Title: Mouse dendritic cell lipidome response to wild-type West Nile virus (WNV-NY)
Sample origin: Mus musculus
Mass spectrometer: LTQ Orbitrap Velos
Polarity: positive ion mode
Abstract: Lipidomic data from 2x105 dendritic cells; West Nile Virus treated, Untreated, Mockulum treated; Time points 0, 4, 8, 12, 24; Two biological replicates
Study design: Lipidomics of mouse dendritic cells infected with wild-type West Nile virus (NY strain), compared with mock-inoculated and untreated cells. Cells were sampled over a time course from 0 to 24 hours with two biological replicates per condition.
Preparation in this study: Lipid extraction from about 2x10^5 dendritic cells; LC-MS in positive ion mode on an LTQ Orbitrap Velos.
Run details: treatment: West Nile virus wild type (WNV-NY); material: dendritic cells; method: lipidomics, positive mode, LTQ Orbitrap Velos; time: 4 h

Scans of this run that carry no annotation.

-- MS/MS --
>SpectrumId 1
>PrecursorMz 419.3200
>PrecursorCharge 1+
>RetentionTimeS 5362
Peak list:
402.339; 19
401.348; 48
307.288; 13
293.145; 35
289.125; 21
275.116; 100
261.152; 25
148.993; 32
127.066; 58
85.058; 22

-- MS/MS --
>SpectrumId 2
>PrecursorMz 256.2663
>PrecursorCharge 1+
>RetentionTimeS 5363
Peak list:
239.081; 71
238.144; 100
228.198; 16
224.194; 49
214.205; 13
210.258; 10
206.162; 9
200.203; 14
196.122; 54
180.041; 40

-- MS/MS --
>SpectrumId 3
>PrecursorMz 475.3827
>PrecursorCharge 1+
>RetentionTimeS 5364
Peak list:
457.529; 100
433.287; 23
419.404; 22
415.444; 31
321.271; 27
317.326; 51
303.219; 45
289.200; 37
141.148; 53
113.139; 22

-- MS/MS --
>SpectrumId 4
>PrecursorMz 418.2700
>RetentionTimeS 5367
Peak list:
408.697; 27
401.261; 70
400.412; 100
362.189; 62
359.159; 31
358.357; 36
306.120; 22
166.124; 27
164.986; 38
137.862; 23

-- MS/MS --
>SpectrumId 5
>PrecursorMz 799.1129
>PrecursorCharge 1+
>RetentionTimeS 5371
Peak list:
782.546; 26
781.681; 47
780.738; 100
739.987; 40
605.093; 41
571.466; 24
552.619; 27
525.875; 30
524.550; 32
523.509; 45

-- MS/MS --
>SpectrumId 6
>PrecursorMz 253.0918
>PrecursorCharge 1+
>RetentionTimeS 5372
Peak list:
235.149; 71
217.202; 9
211.025; 77
195.049; 31
192.954; 100
179.127; 9
177.058; 15
175.066; 13
168.930; 7
151.140; 7

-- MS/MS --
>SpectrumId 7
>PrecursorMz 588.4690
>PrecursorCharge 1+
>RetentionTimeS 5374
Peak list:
571.546; 100
570.431; 71
543.806; 18
530.367; 25
529.306; 20
528.502; 21
526.592; 20
400.306; 23
351.378; 18
142.082; 65

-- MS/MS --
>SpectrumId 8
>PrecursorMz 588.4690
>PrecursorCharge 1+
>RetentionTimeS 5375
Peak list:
571.472; 100
570.488; 97
559.276; 32
553.370; 35
544.977; 28
533.204; 28
529.328; 45
447.341; 23
370.340; 29
142.104; 78

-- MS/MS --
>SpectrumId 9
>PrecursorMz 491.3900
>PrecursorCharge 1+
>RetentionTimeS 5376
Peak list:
482.714; 16
474.371; 26
473.333; 100
455.031; 15
449.988; 18
433.270; 10
431.426; 22
403.206; 10
297.273; 12
255.187; 12

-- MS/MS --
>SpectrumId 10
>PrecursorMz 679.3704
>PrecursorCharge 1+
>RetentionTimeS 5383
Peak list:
662.502; 100
661.450; 52
652.654; 12
623.524; 11
619.336; 19
605.287; 22
581.496; 10
549.552; 12
471.284; 10
405.358; 12

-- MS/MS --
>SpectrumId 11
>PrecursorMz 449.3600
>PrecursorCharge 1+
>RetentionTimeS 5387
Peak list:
431.257; 22
309.118; 32
308.091; 33
291.077; 85
290.120; 100
289.042; 41
143.145; 14
142.109; 43
141.062; 53
99.041; 19

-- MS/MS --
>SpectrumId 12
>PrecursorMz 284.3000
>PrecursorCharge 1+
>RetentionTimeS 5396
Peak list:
267.249; 100
266.209; 20
256.231; 37
249.231; 50
248.256; 10
247.309; 8
222.987; 10
213.211; 4
158.147; 43
142.106; 4

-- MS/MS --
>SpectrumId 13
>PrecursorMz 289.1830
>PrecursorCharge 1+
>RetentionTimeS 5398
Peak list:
272.080; 49
271.188; 91
247.036; 23
246.131; 18
243.160; 28
230.020; 38
228.946; 100
225.129; 14
189.138; 25
107.084; 18

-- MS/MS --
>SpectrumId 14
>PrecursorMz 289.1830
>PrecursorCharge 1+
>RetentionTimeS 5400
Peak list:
271.184; 100
231.180; 9
229.952; 20
229.028; 51
225.165; 9
219.181; 10
191.023; 8
177.115; 14
149.039; 15
132.930; 11

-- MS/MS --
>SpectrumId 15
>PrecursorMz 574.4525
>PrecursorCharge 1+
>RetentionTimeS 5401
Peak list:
557.531; 100
556.595; 78
530.423; 17
514.252; 33
489.280; 21
447.378; 77
434.165; 50
433.326; 25
292.957; 19
128.059; 63
